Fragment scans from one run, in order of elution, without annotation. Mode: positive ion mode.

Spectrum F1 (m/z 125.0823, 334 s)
125.0808	100
117.9551	13
116.9631	10

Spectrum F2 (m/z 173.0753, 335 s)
173.0764	100
153.9522	11
151.9383	10
156.9796	7
133.9251	6
149.9370	5

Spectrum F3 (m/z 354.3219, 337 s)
331.3035	100
332.3040	43
314.2968	35
313.2912	32
295.2826	23
107.0494	20
113.0719	18
350.3156	16
75.0199	15
76.9968	15
95.0124	13
333.8248	13
131.0870	13
79.0463	9
133.9789	9
265.1896	9
338.7570	9
298.7128	9
165.0898	8
313.9198	8
276.8738	7
349.3174	7

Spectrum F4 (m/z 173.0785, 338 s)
173.0762	100
130.9462	11
135.9219	8
169.9528	6
128.1016	5

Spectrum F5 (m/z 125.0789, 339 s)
125.0813	100
115.9570	22
119.9645	11
83.0456	11
116.9673	10

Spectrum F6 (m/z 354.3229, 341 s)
331.3042	100
354.3222	61
332.3036	42
313.2862	40
131.0836	34
349.3105	28
75.0207	20
147.0812	16
117.0687	16
333.3008	16
314.2886	14
295.2855	13
79.0129	11
149.1018	11
350.3199	10
130.9655	10
165.0493	9
81.0105	9
273.2318	8
296.2737	8
139.9853	7
261.0233	7

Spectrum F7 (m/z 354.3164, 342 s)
331.3052	100
354.3194	32
332.3047	26
95.0105	18
85.0972	14
313.2906	14
295.2755	14
145.1027	9
184.8996	9
200.8552	9
349.3260	8
314.2987	8
95.0820	8
80.9977	7
174.1420	7
271.2434	7
333.9200	6
125.1302	6
163.1115	6
331.9163	6
333.8344	6
352.1834	5

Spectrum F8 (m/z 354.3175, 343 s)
331.3015	100
354.3191	57
76.9998	28
313.2956	14
75.0189	13
99.0583	12
349.3160	11
332.3085	10
267.2492	9
314.2959	7
131.0865	7
147.0833	7
97.0979	6
333.3098	6
95.0141	5
161.1239	5
117.0693	5
333.8080	5
351.8378	5
111.1131	5
78.9628	5
118.0698	5

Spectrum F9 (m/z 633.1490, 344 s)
633.1489	100
373.1003	3
372.1022	3
447.1372	3
371.1011	3
357.0697	2
447.1066	2
355.0662	1
450.1402	1
300.0627	1
206.1313	1
360.0382	1
224.0584	1
299.0651	1
573.3312	1
284.0561	1
356.0715	1
391.4005	1
569.1080	1
217.9756	1
321.1326	1
475.1934	1

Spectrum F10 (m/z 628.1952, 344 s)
371.1015	100
355.0717	61
223.0626	44
372.1001	35
299.0635	35
285.0085	30
373.0988	19
281.0486	18
297.0773	17
359.0286	16
429.0887	16
430.0888	15
625.0319	15
357.0709	12
356.0743	11
225.0456	11
445.1162	11
447.1095	10
300.0634	9
298.0840	9
337.1025	9
283.0243	7

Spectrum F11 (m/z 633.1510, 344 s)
633.1501	100
373.1014	4
371.0945	3
357.0696	3
356.0724	3
223.0630	2
372.1006	2
447.1169	2
374.0958	1
226.0624	1
287.0044	1
355.0692	1
358.0698	1
224.0585	1
446.1234	1
286.0195	1
375.0940	1
299.0586	1
297.0844	1
225.0576	1
300.0627	1
227.0439	1

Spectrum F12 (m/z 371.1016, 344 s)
355.0659	100
285.0104	64
286.0068	48
356.0720	44
267.0016	32
357.0672	21
268.9739	19
91.0520	19
299.0598	17
371.1049	15
287.0070	14
281.0551	13
267.9957	13
283.0343	12
303.0278	12
354.3252	10
265.0231	9
288.0082	9
313.2892	9
331.3013	7
339.0329	7
369.3321	7

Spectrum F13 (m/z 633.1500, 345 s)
633.1484	100
373.0961	6
357.0659	4
371.1049	4
372.0984	3
299.0586	3
355.0741	2
356.0607	2
447.1121	2
225.0593	2
301.0573	2
431.0913	2
447.1618	2
446.1288	1
224.0632	1
167.0646	1
300.0667	1
328.9157	1
374.1039	1
242.0759	1
361.0244	1
371.0721	1

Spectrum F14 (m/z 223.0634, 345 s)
223.0625	100
182.9598	44
153.0752	25
85.0205	23
126.0687	22
167.1376	22
207.0436	22
210.0296	19
153.9559	18
151.0127	16
200.9661	15
209.0190	15
177.9500	14
178.9959	14

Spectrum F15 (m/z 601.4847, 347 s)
601.4864	100
194.9915	19
199.9761	10
247.0096	10
267.0913	10
214.9855	10
530.7537	9
251.9876	9
542.7501	9
586.4863	9
229.0041	9
268.1137	9
435.2775	9
563.9258	9
598.5471	9
179.0024	8
215.9831	8
90.9698	8
449.3136	8
558.9205	7
599.3402	7
210.9901	7

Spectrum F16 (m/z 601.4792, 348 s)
196.9869	100
337.1098	100
197.0109	94
229.0011	87
281.1022	83
433.1984	83
201.0039	77
195.0000	68
223.1459	64
199.9845	62
212.9863	60
164.9874	55
305.8489	55
512.6654	53
179.0229	51
210.9886	47
346.2805	47
582.3087	47
587.0046	47
198.9904	45
436.2866	45
264.0937	40

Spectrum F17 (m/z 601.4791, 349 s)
601.4871	100
198.9881	16
281.1051	14
265.0733	13
229.0015	12
197.0115	11
435.2686	11
146.0898	10
169.0458	9
163.0043	9
214.0117	8
231.0124	8
283.1068	7
557.8948	7
176.9879	6
215.0007	6
351.1897	6
230.0056	6
486.2046	6
558.0109	6
257.0474	6
599.3187	6

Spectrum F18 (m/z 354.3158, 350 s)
331.3048	100
354.3198	43
313.2975	25
75.0210	12
95.0118	10
121.0647	10
131.0862	10
349.3084	9
295.2787	7
314.2947	6
137.0749	6
332.3005	6
274.1046	6
257.2296	5
271.8760	5
135.0810	5
76.9997	5
155.1283	5
161.0974	5
327.9238	5
333.3112	5
137.0590	5

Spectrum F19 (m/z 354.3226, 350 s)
331.3015	100
354.3208	57
332.3015	42
313.2896	35
131.0876	25
127.0911	13
147.0819	13
95.0120	12
121.0678	11
149.0987	9
333.3161	9
329.0679	9
145.1031	8
337.1703	7
76.9986	7
93.0318	7
153.1044	7
227.8895	6
314.3011	6
295.2709	6
315.2901	6
351.8338	6

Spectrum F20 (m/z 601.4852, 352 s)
601.4888	100
194.9910	22
213.0076	14
178.9992	10
281.0863	9
228.9921	9
199.0036	8
216.9826	8
214.9906	7
283.0793	7
598.9052	7
437.2131	5
550.0505	5
267.1305	5
182.9905	5
249.0686	5
599.5907	5
162.9074	5
268.1032	5
541.2632	5
449.2718	5
534.6476	5

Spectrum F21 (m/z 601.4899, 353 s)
601.4888	100
213.0127	12
228.9986	12
182.9953	8
443.2211	7
297.0993	7
180.9764	7
235.9966	7
365.1345	6
258.0238	6
211.9990	5
214.0017	5
268.0868	5
525.3320	5
330.3403	5
585.5818	5
269.0905	5
501.5397	5
178.9850	5
200.9879	5
451.3061	5
559.7424	5

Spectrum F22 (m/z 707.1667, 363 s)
707.1697	100
225.0614	9
373.0969	7
446.1261	6
430.0950	6
431.0874	6
357.0684	5
224.0617	5
365.1307	5
299.0657	4
371.1022	4
372.1082	4
388.7265	4
145.0043	4
683.1415	4
301.0645	4
300.9227	4
359.0771	4
362.0257	4
250.2194	3
405.7518	3
521.1527	3

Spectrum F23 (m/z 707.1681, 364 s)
707.1675	100
355.0691	7
447.1183	6
356.0672	5
373.1029	5
365.1377	4
445.1202	4
372.0996	3
301.0609	3
371.1004	3
449.1199	3
357.0653	3
446.1124	2
374.0997	2
359.0326	2
297.0811	2
448.1291	2
299.0771	2
227.0428	2
225.0392	2
358.0658	2
366.1288	2

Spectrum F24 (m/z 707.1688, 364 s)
707.1671	100
357.0664	10
373.1013	7
365.1343	7
372.1036	7
371.0947	6
356.0700	6
355.0722	5
447.1171	5
431.0809	4
300.0603	4
430.0913	3
299.0799	3
374.1027	3
445.1301	2
521.1348	2
226.0512	2
448.1227	2
374.0569	2
542.3044	2
348.8511	2
416.0871	2

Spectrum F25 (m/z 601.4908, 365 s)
601.4866	100
229.0017	21
213.0057	15
194.9942	9
282.1033	8
197.0074	8
281.0985	8
263.0971	7
281.2490	6
256.0508	6
292.1319	6
297.0979	6
200.9871	5
283.1059	5
270.0793	5
270.1191	5
210.9751	5
196.0025	5
358.9472	5
267.0849	4
324.9181	4
436.2856	4

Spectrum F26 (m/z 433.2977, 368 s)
433.2983	100
210.9916	16
371.9774	14
229.0032	13
178.9996	12
198.9980	12
389.9427	11
133.9753	10
390.9903	10
267.0914	10
282.1074	10
164.9854	9
419.2588	9
349.2167	9
399.0969	9
431.2536	9
231.0092	8
398.2641	8
391.9283	8
281.0994	7
109.0436	7
214.0052	7

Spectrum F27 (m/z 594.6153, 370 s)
310.3110	100
327.3361	64
309.3268	41
311.3139	27
328.3411	12
204.1976	5
312.3173	5
592.6006	5
515.3978	4

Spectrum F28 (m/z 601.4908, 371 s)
601.4849	100
197.0111	5
196.9755	4
598.9807	4
213.0060	4
225.9658	4
558.0034	4
200.9946	4
281.1002	4
539.1090	4
229.0058	4
162.0656	4
329.9453	4
475.4081	4
249.0789	3
535.5153	3
215.0163	3
232.9888	3
232.0030	3
214.9855	3
180.9823	3
190.8976	3

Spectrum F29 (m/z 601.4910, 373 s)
601.4860	100
197.0102	15
194.9917	13
229.0010	13
214.9752	10
267.0896	9
123.1380	6
555.8577	6
247.0050	6
213.0033	6
517.3855	5
283.0835	5
437.2752	5
153.0594	5
179.0050	5
417.0771	4
230.9798	4
381.3402	4
175.1290	4
198.0082	4
398.2731	4
435.2834	4

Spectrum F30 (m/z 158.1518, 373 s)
158.1523	100
115.9636	22
116.9662	10
117.9614	8
135.9702	8
126.9651	6
133.9713	6

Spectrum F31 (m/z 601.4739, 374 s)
281.1035	100
229.0001	62
233.0043	34
194.9978	26
122.0728	22
179.0022	22
247.0139	22
236.0272	21
337.1164	21
337.2780	21
263.1088	18
227.9131	18
267.0813	18
387.1772	18
270.0400	17
365.1390	17
445.1772	17
183.0101	16
445.2083	16
164.9809	16
213.9584	16
435.2974	16

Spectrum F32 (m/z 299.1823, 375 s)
299.1819	100
251.9224	11
221.9797	10
276.9124	9
89.0521	8
284.1413	8
249.8599	6
260.9015	6
215.0238	6
253.1527	6
239.1492	5
187.1288	5
257.9109	5
275.9223	5
184.8718	5
243.0996	5
254.1270	5
280.2091	5
280.9032	5

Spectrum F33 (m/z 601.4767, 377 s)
601.4853	100
214.9858	9
197.0054	8
281.0992	8
213.0095	6
228.9981	6
175.1480	5
437.2682	5
249.1082	4
577.3323	4
225.2202	4
214.1568	4
579.9288	4
198.9894	3
178.9972	3
414.7706	3
284.0778	3
297.0954	3
473.0117	3
216.9806	3
307.8821	3
378.4032	3

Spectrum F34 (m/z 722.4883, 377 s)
663.4505	100
551.3282	62
664.4564	52
495.2670	50
607.3918	45
685.4431	45
439.2079	13
496.2893	12
608.3586	12
552.3160	12
186.1261	12
306.1856	12
431.9920	11
283.9556	11
384.7378	11
440.2162	11
667.4852	10
686.4299	10
678.1376	9
383.1331	9
151.1451	8
553.2922	8

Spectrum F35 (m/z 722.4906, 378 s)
663.4521	100
664.4599	49
551.3241	40
607.3919	38
685.4420	36
495.2675	35
665.4577	15
608.3922	13
552.3369	13
686.4445	9
666.4971	7
660.4476	7
147.1264	6
496.2711	6
440.2164	5
277.1112	5
279.0855	5
531.3117	5
175.0965	5
259.0947	5
439.2124	5
691.4737	4

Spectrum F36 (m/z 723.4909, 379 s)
663.4517	100
664.4604	44
685.4311	43
607.3940	39
551.3289	29
495.2679	29
552.3328	23
686.4380	15
496.2765	13
608.3935	12
439.2065	9
665.4734	7
609.3973	6
383.1426	4

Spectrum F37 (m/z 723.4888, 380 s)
663.4533	100
664.4592	65
607.3931	55
685.4366	38
551.3285	29
495.2657	23
608.3925	19
665.4597	15
686.4398	14
552.3281	10
439.2029	8
496.2660	7
666.4630	5
383.1466	4

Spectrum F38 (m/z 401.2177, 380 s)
352.6766	100
353.6789	56
353.1785	36
378.0039	34
399.3039	29
354.1813	21
377.0089	18
354.6803	14
360.2003	14
378.9992	13
389.7018	13
326.9813	13
299.1689	12
357.9911	12
368.8126	11
328.9844	11
133.9739	10
247.0053	10
373.9621	10
281.9569	10
165.1239	9
135.9668	9

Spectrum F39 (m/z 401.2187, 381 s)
352.6814	100
378.0027	92
353.6800	76
353.1929	36
389.7116	33
368.0056	25
399.3050	20
357.9959	17
377.0095	16
399.3322	15
163.0733	14
390.7119	14
354.6829	14
364.2658	14
348.9896	13
387.0011	13
378.9912	12
323.9906	12
391.2196	11
274.9248	11
189.1628	11
299.1707	11

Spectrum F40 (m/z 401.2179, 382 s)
352.6769	100
353.6814	64
353.1845	47
378.0021	42
354.1818	29
389.7092	27
399.3090	23
367.9980	17
378.9919	17
358.9909	15
360.1935	11
355.1806	10
379.9906	10
390.2028	9
280.0675	8
373.1975	8
401.2119	8
390.7235	8
335.9904	8
115.9647	8
361.1905	7
351.8402	7

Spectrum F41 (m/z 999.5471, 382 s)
337.1044	100
338.1102	28
685.4421	21
686.4531	12
686.3916	5
337.0268	4
339.1038	4

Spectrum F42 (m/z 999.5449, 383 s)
337.1049	100
685.4377	23
338.1100	15
686.4388	13
339.1119	6
687.4335	4

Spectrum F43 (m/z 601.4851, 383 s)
601.4865	100
228.9999	11
197.0090	8
229.9993	8
197.9702	6
231.0091	5
200.9844	5
213.0061	5
210.9917	4
578.3314	4
181.0567	4
267.0807	4
164.9834	4
215.0200	4
194.9902	3
267.0168	3
196.9734	3
123.0443	3
599.2507	3
263.0952	3
180.9805	3
558.0139	3

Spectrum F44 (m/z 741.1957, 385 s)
299.0612	100
429.0895	55
359.0306	49
503.1101	48
300.0617	38
355.0725	37
239.0928	33
433.3028	29
504.1079	29
505.1057	25
430.0934	24
415.0322	22
301.0560	20
281.0530	16
416.0362	14
225.0431	11
434.2987	10
282.0527	10
240.0945	10
360.0268	8
149.0439	8
356.0676	8

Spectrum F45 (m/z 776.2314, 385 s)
371.1029	100
355.0709	64
372.1012	56
445.1189	42
223.0646	40
356.0699	38
300.0635	37
299.0633	32
446.1268	30
297.0827	30
429.0939	26
285.0116	25
225.0412	21
357.0704	20
359.0301	19
447.1273	16
448.1185	14
663.4551	13
520.1473	13
361.0254	11
503.1057	11
301.0552	10

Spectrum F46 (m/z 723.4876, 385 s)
663.4537	100
664.4579	54
607.3909	42
685.4335	30
551.3276	28
495.2691	22
608.3970	21
665.4590	14
552.3347	10
686.4348	9
439.2046	8
496.2668	7
383.1429	4

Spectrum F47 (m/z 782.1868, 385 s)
782.1889	100
357.0668	22
663.4594	16
299.0610	16
417.0412	11
373.0994	10
371.0990	10
607.3834	10
223.0656	9
375.0909	9
337.1014	8
354.1783	7
355.0684	7
227.0502	6
551.3184	6
448.1220	6
521.1495	6
117.0902	6
505.0984	6
578.9689	6
608.4081	5
224.0537	5

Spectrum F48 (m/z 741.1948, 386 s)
299.0614	100
503.1062	64
433.2981	51
359.0261	47
429.0871	42
300.0637	34
355.0699	31
505.1081	27
239.0929	27
434.2967	24
430.0912	24
504.1106	23
415.0337	19
361.0257	13
301.0603	13
360.0299	13
506.1101	12
167.0546	12
356.0736	12
344.9773	11
281.0489	11
225.0454	11

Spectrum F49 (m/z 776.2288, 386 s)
371.1029	100
355.0732	65
357.0627	43
429.0940	39
372.1030	33
445.1262	31
223.0592	31
299.0662	23
225.0416	22
224.0634	19
664.4680	17
663.4380	15
776.2259	14
337.1039	13
281.0475	12
300.0546	12
225.0661	11
447.1197	11
504.0945	11
373.0768	11
356.0833	9
359.0314	9

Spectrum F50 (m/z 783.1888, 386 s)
781.1845	100
124.0840	31
664.4585	20
337.1082	15
663.4623	15
299.0845	14
357.0742	14
373.1024	13
551.3212	13
711.8696	10
497.0796	10
291.2437	9
157.9820	8
229.8760	8
356.0546	8
207.0992	8
448.1566	8
781.3289	8
587.9950	7
84.0405	7
327.0916	7
338.1047	7

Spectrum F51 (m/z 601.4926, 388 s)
601.4882	100
197.0102	12
229.0027	9
281.1061	8
213.0107	7
267.0915	6
194.9936	5
180.9823	4
332.1006	4
210.9916	4
283.0772	4
164.9841	3
282.1029	3
214.0045	3
231.0055	3
366.1159	3
263.0827	3
153.1569	3
199.0325	3
268.0914	3
421.1628	3
529.0246	3

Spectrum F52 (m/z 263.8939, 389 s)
262.1340	100
212.8694	12
242.0587	9
204.1063	8
206.1357	8
241.8714	8
251.9139	8
81.0678	8
222.8498	7
261.8965	7
223.8536	7
240.8889	7
236.8952	6
230.9018	6
204.0829	5
207.1788	5
253.9069	5
148.9593	5
179.0672	5
163.1115	5
243.8812	5

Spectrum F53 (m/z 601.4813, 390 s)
601.4846	100
197.0142	8
198.9869	7
214.9849	6
178.9964	5
180.9759	5
229.0014	4
213.0013	4
210.9876	4
267.0904	3
435.2648	3
289.1425	3
196.9756	3
214.0105	3
292.0568	3
185.0282	2
287.0355	2
190.9657	2
194.9907	2
195.0185	2
249.1134	2
343.1858	2

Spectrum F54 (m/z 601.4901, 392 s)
601.4832	100
197.0092	9
213.0093	7
194.9959	5
198.9886	4
267.0962	4
562.8698	4
281.0983	4
214.9854	4
282.1091	3
229.0051	3
214.0073	3
247.0119	3
249.0997	3
193.9804	3
284.0880	3
198.0110	3
200.9834	3
331.0408	3
210.9885	2
563.9498	2
434.1777	2

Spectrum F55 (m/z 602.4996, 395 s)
197.0116	100
229.0005	75
267.0919	65
213.0003	61
194.9876	53
281.0970	51
198.9918	50
179.0015	46
180.9798	44
182.9931	42
210.9868	40
196.9724	39
214.9864	38
239.2439	35
435.2772	34
237.0457	30
247.0110	28
283.0852	28
207.1005	23
234.9999	23
283.0390	23
353.2302	23

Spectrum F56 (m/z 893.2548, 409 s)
355.0721	100
371.1011	62
356.0709	45
299.0618	38
357.0730	38
239.0931	30
373.0939	29
445.1200	28
429.0815	27
503.1049	25
372.1012	25
359.0280	23
446.1186	21
167.0507	18
297.0814	17
430.0860	16
448.1229	13
578.1296	13
226.0560	13
416.0454	12
225.0377	12
300.0688	11

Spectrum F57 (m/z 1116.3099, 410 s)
355.0682	100
356.0711	62
371.1015	55
429.0910	38
445.1187	33
503.1065	32
359.0244	29
239.1063	26
373.0917	23
446.1212	23
299.0599	22
1039.2649	21
1040.2727	17
361.0261	16
504.1111	15
360.0352	15
447.1201	15
301.0593	14
285.0109	14
223.0711	13
221.0847	13
281.0514	13

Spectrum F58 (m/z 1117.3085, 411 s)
371.1001	100
355.0711	87
372.1042	43
429.0886	41
430.0897	40
239.0906	34
445.1200	34
299.0594	31
446.1225	29
295.1026	24
357.0688	24
431.0840	24
1039.2605	22
356.0776	20
577.1295	19
504.1087	18
373.0985	18
519.1415	17
359.0317	17
1037.2523	17
287.0044	15
503.1125	15

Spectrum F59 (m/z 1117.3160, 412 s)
371.1008	100
355.0703	75
429.0887	57
445.1215	56
299.0641	45
359.0282	38
503.1077	34
372.1041	29
430.0937	27
446.1237	22
356.0745	21
239.0922	19
519.1340	18
357.0686	17
221.0809	16
373.0924	14
577.1202	14
431.0891	13
300.0589	13
295.1081	12
1039.2957	12
505.1024	11

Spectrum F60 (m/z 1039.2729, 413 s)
355.0690	100
299.0621	52
429.0891	52
503.1083	42
239.0949	39
356.0721	34
357.0689	32
415.0363	20
359.0300	18
225.0435	17
504.1110	15
505.1090	14
281.0521	12
430.0931	12
296.1049	10
577.1234	9
416.0395	9
431.0880	9
295.1040	9
300.0619	9
167.0539	9
301.0695	8

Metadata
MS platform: maXis
Run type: blank
Study: DrugMetabolism
Accession: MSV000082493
